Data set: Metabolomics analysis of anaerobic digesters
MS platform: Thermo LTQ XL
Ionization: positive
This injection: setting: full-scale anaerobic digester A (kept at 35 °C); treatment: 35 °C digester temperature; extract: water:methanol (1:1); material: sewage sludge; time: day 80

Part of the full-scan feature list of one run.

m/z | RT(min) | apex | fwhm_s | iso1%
310.241 | 0.55 | 2.7e4 | 7 | -
83.060 | 0.55 | 1.9e4 | 20 | -
324.256 | 0.55 | 1.8e4 | 7 | -
269.106 | 0.55 | 1.4e4 | 17 | -
296.225 | 0.57 | 1.7e4 | 7 | -
270.279 | 0.58 | 1.2e5 | 4 | 15
375.346 | 0.58 | 1.2e4 | 5 | -
333.299 | 0.60 | 2.4e5 | 5 | 13
361.331 | 0.60 | 3.0e4 | 5 | -
242.143 | 0.60 | 2.6e4 | 6 | -
378.357 | 0.60 | 2.3e4 | 5 | -
372.274 | 0.60 | 1.7e4 | 7 | -
267.171 | 0.60 | 1.6e4 | 6 | -
568.426 | 0.60 | 1.2e4 | 5 | -
399.250 | 0.60 | 1.1e4 | 6 | -
275.258 | 0.60 | 1.0e4 | 5 | -
480.243 | 0.60 | 8.9e3 | 7 | -
393.285 | 0.60 | 7.8e3 | 4 | -
350.326 | 0.61 | 7.7e4 | 7 | 18
391.341 | 0.61 | 5.3e4 | 7 | -
408.368 | 0.61 | 5.0e4 | 8 | 18
364.342 | 0.61 | 4.0e4 | 5 | 17
347.315 | 0.61 | 3.2e4 | 6 | -
422.383 | 0.61 | 2.8e4 | 5 | 29
405.357 | 0.61 | 2.7e4 | 5 | -
394.207 | 0.61 | 2.0e4 | 4 | -
228.961 | 0.61 | 1.8e4 | 11 | -
377.180 | 0.61 | 1.1e4 | 5 | -
227.127 | 0.61 | 8.8e3 | 13 | -
436.398 | 0.61 | 7.8e3 | 4 | -
287.116 | 0.63 | 4.0e4 | 15 | -
319.284 | 0.63 | 3.1e4 | 7 | -
480.425 | 0.63 | 3.1e4 | 5 | 36
308.170 | 0.63 | 3.0e4 | 6 | -
291.143 | 0.63 | 2.4e4 | 5 | -
151.096 | 0.63 | 2.0e4 | 7 | -
209.153 | 0.63 | 1.3e4 | 9 | -
259.180 | 0.63 | 9.5e3 | 7 | -
540.534 | 0.63 | 9.4e3 | 5 | -
273.184 | 0.63 | 8.9e3 | 10 | -
466.409 | 0.64 | 4.3e4 | 6 | 37
336.310 | 0.64 | 4.2e4 | 6 | 19
538.466 | 0.64 | 2.8e4 | 6 | 42
502.279 | 0.64 | 1.5e4 | 4 | -
245.988 | 0.64 | 1.4e4 | 13 | -
291.253 | 0.64 | 1.3e4 | 4 | -
249.206 | 0.64 | 1.2e4 | 7 | -
432.237 | 0.66 | 2.5e5 | 5 | 19
415.211 | 0.66 | 1.9e5 | 5 | 22
357.311 | 0.66 | 5.1e4 | 5 | 19
524.450 | 0.66 | 3.6e4 | 6 | 24
596.508 | 0.66 | 2.3e4 | 6 | 36
377.326 | 0.66 | 2.3e4 | 10 | -
473.264 | 0.66 | 1.7e4 | 4 | -
291.216 | 0.66 | 1.6e4 | 4 | -
308.279 | 0.66 | 1.1e4 | 6 | -
394.352 | 0.67 | 3.7e4 | 6 | 24
445.232 | 0.67 | 3.4e4 | 5 | -
235.154 | 0.67 | 1.7e4 | 5 | -
216.159 | 0.67 | 1.5e4 | 5 | -
474.247 | 0.67 | 1.5e4 | 7 | -
293.105 | 0.67 | 1.5e4 | 5 | -
293.195 | 0.67 | 1.4e4 | 6 | -
369.170 | 0.67 | 8.4e3 | 5 | -
334.222 | 0.67 | 8.3e3 | 4 | -
281.102 | 0.67 | 7.8e3 | 5 | -
59.060 | 0.69 | 2.1e5 | 11 | 3
380.337 | 0.69 | 4.3e4 | 5 | 19
363.310 | 0.69 | 2.8e4 | 5 | -
654.551 | 0.69 | 1.9e4 | 5 | 41
582.492 | 0.69 | 1.8e4 | 8 | 47
425.135 | 0.69 | 1.8e4 | 5 | -
712.593 | 0.69 | 1.7e4 | 5 | -
366.284 | 0.69 | 1.7e4 | 5 | -
640.535 | 0.69 | 1.6e4 | 5 | 43
409.290 | 0.69 | 1.6e4 | 3 | -
584.560 | 0.69 | 1.5e4 | 5 | -
351.248 | 0.69 | 1.3e4 | 5 | -
368.264 | 0.69 | 1.2e4 | 5 | -
322.222 | 0.69 | 1.1e4 | 9 | -
352.305 | 0.69 | 9.1e3 | 5 | -
101.059 | 0.69 | 7.8e3 | 8 | -
88.075 | 0.71 | 2.4e5 | 5 | -
258.242 | 0.71 | 9.2e4 | 5 | -
228.196 | 0.71 | 5.0e4 | 6 | -
510.435 | 0.71 | 3.1e4 | 8 | 38
81.987 | 0.71 | 2.9e4 | 23 | -
424.327 | 0.71 | 2.4e4 | 5 | 24
278.117 | 0.71 | 2.0e4 | 5 | -
253.162 | 0.71 | 1.4e4 | 8 | -
770.636 | 0.71 | 1.4e4 | 4 | -
133.027 | 0.71 | 1.4e4 | 14 | -
165.113 | 0.71 | 1.2e4 | 5 | -
283.209 | 0.71 | 1.2e4 | 6 | -
269.193 | 0.71 | 1.2e4 | 7 | -
453.397 | 0.71 | 1.1e4 | 6 | -
79.990 | 0.71 | 9.9e3 | 6 | -
438.306 | 0.71 | 9.8e3 | 5 | -
255.177 | 0.71 | 9.2e3 | 6 | -
380.264 | 0.71 | 8.6e3 | 4 | -
698.577 | 0.71 | 8.0e3 | 6 | -
237.102 | 0.72 | 2.8e4 | 4 | -
568.477 | 0.72 | 2.5e4 | 5 | -
570.545 | 0.72 | 1.5e4 | 5 | 39
276.195 | 0.72 | 1.4e4 | 5 | -
214.180 | 0.72 | 1.2e4 | 5 | -
120.966 | 0.72 | 1.1e4 | 5 | -
287.058 | 0.72 | 1.0e4 | 5 | -
243.177 | 0.72 | 9.6e3 | 5 | -
104.992 | 0.72 | 9.3e3 | 8 | -
225.148 | 0.72 | 7.9e3 | 12 | -
221.174 | 0.72 | 7.7e3 | 5 | -
207.159 | 0.74 | 9.1e4 | 6 | -
243.170 | 0.74 | 2.5e4 | 4 | -
142.016 | 0.74 | 2.2e4 | 10 | -
224.185 | 0.74 | 2.1e4 | 5 | -
279.216 | 0.74 | 1.4e4 | 4 | -
149.022 | 0.74 | 1.2e4 | 19 | -
292.905 | 0.74 | 9.5e3 | 13 | -
229.162 | 0.74 | 9.5e3 | 5 | -
408.931 | 0.74 | 8.6e3 | 10 | -
258.170 | 0.74 | 8.1e3 | 10 | -
60.044 | 0.75 | 3.2e5 | 9 | -
231.159 | 0.75 | 7.1e4 | 7 | 8
438.379 | 0.75 | 4.4e4 | 6 | 33
249.169 | 0.75 | 3.9e4 | 6 | 18
191.127 | 0.75 | 3.2e4 | 3 | -
452.394 | 0.75 | 2.7e4 | 11 | -
266.196 | 0.75 | 2.0e4 | 5 | -
244.227 | 0.75 | 1.5e4 | 4 | -
626.520 | 0.75 | 1.4e4 | 5 | -
111.066 | 0.75 | 1.3e4 | 5 | -
271.151 | 0.75 | 1.1e4 | 4 | -
64.015 | 0.77 | 3.0e5 | 6 | -
324.238 | 0.77 | 7.8e4 | 6 | -
424.363 | 0.77 | 6.9e4 | 4 | 21
159.043 | 0.77 | 3.3e4 | 9 | -
482.368 | 0.77 | 2.3e4 | 9 | -
208.154 | 0.77 | 1.9e4 | 5 | -
714.536 | 0.77 | 1.8e4 | 4 | -
295.120 | 0.77 | 1.6e4 | 4 | -
490.352 | 0.77 | 1.5e4 | 4 | -
227.164 | 0.77 | 8.2e3 | 4 | -
241.162 | 0.77 | 7.8e3 | 5 | -
329.193 | 0.77 | 7.7e3 | 5 | -
144.982 | 0.78 | 2.4e5 | 5 | 2
382.280 | 0.78 | 1.1e5 | 5 | 14
502.373 | 0.78 | 7.7e4 | 4 | 36
440.321 | 0.78 | 7.0e4 | 6 | 14
288.253 | 0.78 | 6.8e4 | 6 | -
498.363 | 0.78 | 5.7e4 | 7 | 50
540.410 | 0.78 | 5.6e4 | 7 | -
598.451 | 0.78 | 5.0e4 | 5 | 27
554.462 | 0.78 | 3.9e4 | 3 | -
496.420 | 0.78 | 3.5e4 | 5 | -
511.390 | 0.78 | 3.2e4 | 4 | -
569.431 | 0.78 | 3.2e4 | 5 | -
612.504 | 0.78 | 2.7e4 | 4 | -
115.075 | 0.78 | 2.7e4 | 6 | -
656.495 | 0.78 | 2.6e4 | 5 | 43
396.332 | 0.78 | 2.0e4 | 3 | -
182.153 | 0.78 | 2.0e4 | 3 | -
166.974 | 0.78 | 1.5e4 | 5 | -
172.133 | 0.78 | 1.4e4 | 4 | -
302.196 | 0.78 | 1.1e4 | 6 | -
309.227 | 0.80 | 3.7e5 | 3 | -
468.389 | 0.80 | 7.6e4 | 5 | -
482.405 | 0.80 | 6.6e4 | 4 | -
546.400 | 0.80 | 3.5e4 | 3 | -
540.446 | 0.80 | 2.2e4 | 3 | -
289.201 | 0.80 | 1.8e4 | 9 | -
730.531 | 0.80 | 1.6e4 | 6 | -
193.143 | 0.81 | 1.2e5 | 5 | -
616.463 | 0.81 | 9.4e4 | 3 | -
578.436 | 0.81 | 6.3e4 | 4 | -
615.453 | 0.81 | 5.9e4 | 4 | -
512.415 | 0.81 | 5.2e4 | 4 | -
237.169 | 0.81 | 4.9e4 | 4 | -
526.431 | 0.81 | 4.9e4 | 4 | -
556.441 | 0.81 | 4.8e4 | 6 | -
331.209 | 0.81 | 3.3e4 | 4 | -
672.488 | 0.81 | 3.1e4 | 6 | -
164.110 | 0.83 | 2.9e5 | 4 | 7
364.305 | 0.83 | 1.1e5 | 3 | -
585.426 | 0.83 | 9.7e4 | 4 | 24
408.332 | 0.83 | 9.1e4 | 3 | -
556.404 | 0.83 | 9.0e4 | 4 | 54
515.243 | 0.83 | 8.5e4 | 3 | -
287.117 | 0.83 | 6.7e4 | 8 | -
643.969 | 0.83 | 5.9e4 | 4 | -
284.222 | 0.83 | 4.9e4 | 4 | -
244.191 | 0.83 | 4.5e4 | 4 | -
400.290 | 0.83 | 4.0e4 | 4 | -
295.211 | 0.83 | 3.9e4 | 5 | -
114.091 | 0.83 | 3.3e4 | 4 | -
643.468 | 0.83 | 2.8e4 | 4 | -
295.227 | 0.83 | 2.3e4 | 4 | -
268.097 | 0.83 | 2.3e4 | 5 | -
558.403 | 0.83 | 2.2e4 | 3 | -
316.285 | 0.83 | 2.1e4 | 4 | -
267.179 | 0.83 | 2.0e4 | 7 | -
66.149 | 0.83 | 2.0e4 | 4 | -
542.389 | 0.83 | 1.9e4 | 5 | -
491.356 | 0.83 | 1.9e4 | 6 | -
342.248 | 0.83 | 1.8e4 | 3 | -
712.006 | 0.83 | 1.6e4 | 5 | -
378.321 | 0.83 | 1.5e4 | 6 | -
289.162 | 0.83 | 1.5e4 | 5 | -
281.194 | 0.83 | 1.2e4 | 13 | -
300.289 | 0.84 | 3.3e5 | 3 | 19
527.383 | 0.84 | 7.6e4 | 3 | -
614.446 | 0.84 | 6.9e4 | 6 | 68
324.069 | 0.84 | 4.2e4 | 5 | -
585.927 | 0.84 | 3.0e4 | 3 | 80
595.421 | 0.84 | 2.4e4 | 4 | -
573.408 | 0.84 | 2.2e4 | 3 | -
118.086 | 0.84 | 1.9e4 | 19 | -
600.430 | 0.84 | 1.6e4 | 5 | -
258.242 | 0.86 | 4.0e5 | 4 | 14
290.268 | 0.86 | 2.7e5 | 4 | 14
406.202 | 0.86 | 2.1e5 | 5 | 23
81.044 | 0.86 | 1.3e4 | 15 | -
242.284 | 0.87 | 1.7e5 | 8 | 13
165.109 | 0.87 | 1.5e4 | 14 | -
332.330 | 0.87 | 9.3e3 | 6 | -
304.299 | 0.89 | 4.9e4 | 8 | 29
101.071 | 0.89 | 3.9e4 | 11 | -
358.367 | 0.89 | 1.7e4 | 11 | -
316.211 | 0.89 | 1.6e4 | 5 | -
372.258 | 0.89 | 1.0e4 | 7 | -
123.091 | 0.90 | 8.9e4 | 11 | -
124.086 | 0.90 | 2.5e4 | 17 | -
118.086 | 0.90 | 2.1e4 | 13 | -
60.063 | 0.90 | 1.5e4 | 8 | -
329.193 | 0.92 | 8.6e3 | 7 | -
59.061 | 0.93 | 1.0e4 | 15 | -
82.052 | 0.93 | 8.9e3 | 29 | -
83.060 | 0.95 | 1.8e4 | 5 | -
367.268 | 0.95 | 8.1e3 | 25 | -
227.175 | 0.96 | 4.3e4 | 7 | -
330.336 | 0.96 | 1.8e4 | 11 | -
302.305 | 0.98 | 2.8e4 | 7 | -
356.352 | 0.98 | 1.2e4 | 11 | -
273.167 | 0.98 | 9.1e3 | 24 | -
372.347 | 0.99 | 1.3e4 | 13 | -
223.154 | 0.99 | 9.5e3 | 18 | -
122.096 | 1.02 | 1.1e4 | 19 | -
207.159 | 1.05 | 1.5e4 | 37 | -
88.063 | 1.07 | 1.9e4 | 25 | -
268.097 | 1.07 | 1.4e4 | 7 | -
452.394 | 1.07 | 1.1e4 | 44 | -
179.040 | 1.08 | 1.6e5 | 36 | -
177.043 | 1.08 | 1.6e5 | 51 | -
74.096 | 1.08 | 5.4e4 | 38 | -
719.058 | 1.08 | 3.7e4 | 78 | -
194.070 | 1.10 | 9.8e3 | 28 | -
181.037 | 1.11 | 3.2e4 | 15 | -
295.211 | 1.11 | 1.1e4 | 10 | -
209.138 | 1.11 | 1.1e4 | 32 | -
230.046 | 1.14 | 1.5e4 | 53 | -
89.059 | 1.14 | 9.8e3 | 12 | -
616.462 | 1.14 | 8.9e3 | 12 | -
165.113 | 1.14 | 8.0e3 | 5 | -
356.264 | 1.14 | 7.9e3 | 15 | -
141.066 | 1.16 | 8.6e3 | 30 | -
195.122 | 1.20 | 3.7e5 | 13 | -
223.154 | 1.20 | 7.9e3 | 19 | -
285.046 | 1.22 | 6.1e4 | 73 | -
468.388 | 1.22 | 1.1e4 | 25 | -
718.056 | 1.22 | 7.9e3 | 10 | -
217.104 | 1.25 | 2.9e4 | 35 | -
127.050 | 1.25 | 1.1e4 | 14 | -
243.097 | 1.25 | 1.1e4 | 21 | -
424.362 | 1.25 | 1.0e4 | 13 | -
267.180 | 1.26 | 8.8e3 | 16 | -
721.054 | 1.28 | 1.7e4 | 24 | -
59.060 | 1.29 | 3.5e5 | 15 | -
151.096 | 1.29 | 1.2e5 | 28 | 7
166.107 | 1.32 | 1.8e4 | 13 | -
232.043 | 1.34 | 2.1e4 | 42 | -
234.040 | 1.34 | 1.1e4 | 34 | -
81.987 | 1.34 | 1.0e4 | 28 | -
124.087 | 1.34 | 1.0e4 | 8 | -
287.043 | 1.35 | 3.7e4 | 75 | -
438.378 | 1.35 | 1.8e4 | 74 | -
229.081 | 1.35 | 8.1e3 | 6 | -
60.044 | 1.37 | 1.7e5 | 16 | -
168.122 | 1.37 | 4.9e4 | 25 | -
165.109 | 1.37 | 8.1e3 | 22 | -
717.061 | 1.38 | 9.0e4 | 77 | -
283.049 | 1.38 | 3.8e4 | 74 | -
712.066 | 1.38 | 1.4e4 | 23 | -
715.063 | 1.40 | 1.6e5 | 75 | -
707.075 | 1.41 | 2.6e4 | 77 | -
344.041 | 1.41 | 8.7e3 | 29 | -
285.032 | 1.41 | 8.3e3 | 45 | -
713.066 | 1.43 | 2.0e5 | 78 | -
60.044 | 1.43 | 1.9e5 | 6 | -
709.072 | 1.43 | 9.3e4 | 75 | -
212.149 | 1.43 | 6.1e4 | 41 | -
81.987 | 1.43 | 1.1e4 | 15 | -
268.097 | 1.43 | 8.3e3 | 8 | -
215.089 | 1.44 | 1.2e4 | 31 | -
195.122 | 1.46 | 4.1e5 | 14 | 5
79.989 | 1.46 | 2.2e5 | 23 | -
175.096 | 1.47 | 1.0e5 | 32 | -
89.059 | 1.47 | 2.4e4 | 9 | -
459.350 | 1.47 | 1.3e4 | 45 | -
172.152 | 1.47 | 7.7e3 | 5 | -
83.060 | 1.49 | 5.4e4 | 37 | -
415.324 | 1.52 | 1.0e4 | 34 | -
79.989 | 1.54 | 2.3e5 | 5 | -
59.060 | 1.55 | 2.8e5 | 6 | -
101.070 | 1.55 | 1.3e4 | 22 | -
195.122 | 1.57 | 3.7e5 | 15 | -
159.043 | 1.57 | 3.8e4 | 50 | -
658.052 | 1.57 | 1.0e4 | 9 | -
59.060 | 1.58 | 3.1e5 | 8 | -
287.116 | 1.58 | 1.6e4 | 6 | -
400.289 | 1.58 | 1.0e4 | 25 | -
408.368 | 1.58 | 9.2e3 | 16 | -
716.060 | 1.60 | 1.1e4 | 74 | -
88.063 | 1.61 | 1.3e4 | 39 | -
176.099 | 1.61 | 8.8e3 | 31 | -
79.989 | 1.63 | 2.7e5 | 11 | -
210.133 | 1.63 | 6.2e4 | 31 | -
89.059 | 1.63 | 2.9e4 | 8 | -
123.091 | 1.64 | 5.2e4 | 37 | -
342.044 | 1.64 | 2.5e4 | 72 | -
142.016 | 1.64 | 2.2e4 | 41 | -
714.063 | 1.64 | 1.5e4 | 40 | -
330.336 | 1.64 | 9.4e3 | 9 | -
289.040 | 1.66 | 1.3e4 | 78 | -
82.052 | 1.66 | 7.6e3 | 23 | -
133.085 | 1.67 | 1.2e4 | 11 | -
165.113 | 1.67 | 8.7e3 | 34 | -
397.294 | 1.69 | 7.7e3 | 40 | -
735.993 | 1.70 | 8.4e3 | 31 | -
60.044 | 1.72 | 2.6e5 | 17 | -
324.069 | 1.73 | 1.6e4 | 15 | -
556.440 | 1.73 | 8.1e3 | 7 | -
79.989 | 1.81 | 3.1e5 | 16 | -
377.325 | 1.81 | 7.8e3 | 26 | -
89.059 | 1.81 | 7.7e3 | 5 | -
81.044 | 1.82 | 1.1e4 | 13 | -
243.287 | 1.87 | 8.5e3 | 48 | -
285.032 | 1.87 | 8.3e3 | 27 | -
165.113 | 1.88 | 8.4e3 | 15 | -
266.124 | 1.90 | 2.4e4 | 37 | -
512.414 | 1.90 | 1.4e4 | 14 | -
59.060 | 1.91 | 3.4e5 | 5 | -
181.037 | 1.91 | 3.1e4 | 16 | -
240.152 | 1.91 | 2.0e4 | 25 | -
290.268 | 1.91 | 8.6e3 | 5 | -
64.015 | 1.93 | 1.8e5 | 36 | -
731.999 | 1.96 | 9.2e3 | 21 | -
279.158 | 1.99 | 1.1e4 | 75 | -
660.046 | 1.99 | 8.1e3 | 5 | -
56.049 | 1.99 | 8.1e3 | 32 | -
306.263 | 2.01 | 2.2e4 | 26 | -
239.148 | 2.02 | 2.4e5 | 46 | -
256.175 | 2.02 | 1.0e5 | 50 | 10
330.336 | 2.02 | 1.2e4 | 21 | -
711.069 | 2.04 | 1.8e5 | 75 | -
177.043 | 2.04 | 1.4e5 | 16 | -
458.346 | 2.04 | 4.2e4 | 94 | -
482.404 | 2.04 | 1.8e4 | 78 | -
287.029 | 2.04 | 9.5e3 | 20 | -
194.069 | 2.04 | 8.5e3 | 9 | -
338.050 | 2.05 | 7.7e4 | 77 | -
340.047 | 2.05 | 6.4e4 | 74 | -
105.090 | 2.05 | 9.6e3 | 15 | -
59.060 | 2.07 | 3.4e5 | 13 | -
261.130 | 2.07 | 3.2e4 | 22 | -
114.091 | 2.07 | 1.4e4 | 18 | -
305.157 | 2.07 | 1.1e4 | 41 | -
356.352 | 2.07 | 9.0e3 | 27 | -
95.060 | 2.07 | 8.9e3 | 40 | -
259.115 | 2.08 | 1.7e4 | 15 | -
394.352 | 2.08 | 1.4e4 | 25 | -
336.053 | 2.10 | 3.8e4 | 77 | -
502.372 | 2.11 | 3.1e4 | 96 | -
272.170 | 2.11 | 1.3e4 | 6 | -
318.300 | 2.11 | 1.1e4 | 12 | -
254.159 | 2.13 | 6.6e4 | 51 | 12
124.086 | 2.14 | 1.8e4 | 23 | -
503.376 | 2.16 | 1.0e4 | 15 | -
124.087 | 2.19 | 1.4e4 | 14 | -
468.388 | 2.19 | 1.0e4 | 17 | -
64.015 | 2.22 | 1.3e5 | 9 | -
101.071 | 2.22 | 1.5e4 | 6 | -
64.015 | 2.26 | 1.4e5 | 4 | -
79.989 | 2.28 | 2.3e5 | 17 | -
496.419 | 2.28 | 7.6e3 | 14 | -
287.116 | 2.29 | 2.9e4 | 14 | -
137.045 | 2.33 | 3.4e5 | 5 | -
267.046 | 2.34 | 1.1e4 | 28 | -
79.989 | 2.36 | 3.2e5 | 4 | -
64.015 | 2.36 | 1.6e5 | 5 | -
136.061 | 2.36 | 1.4e5 | 6 | -
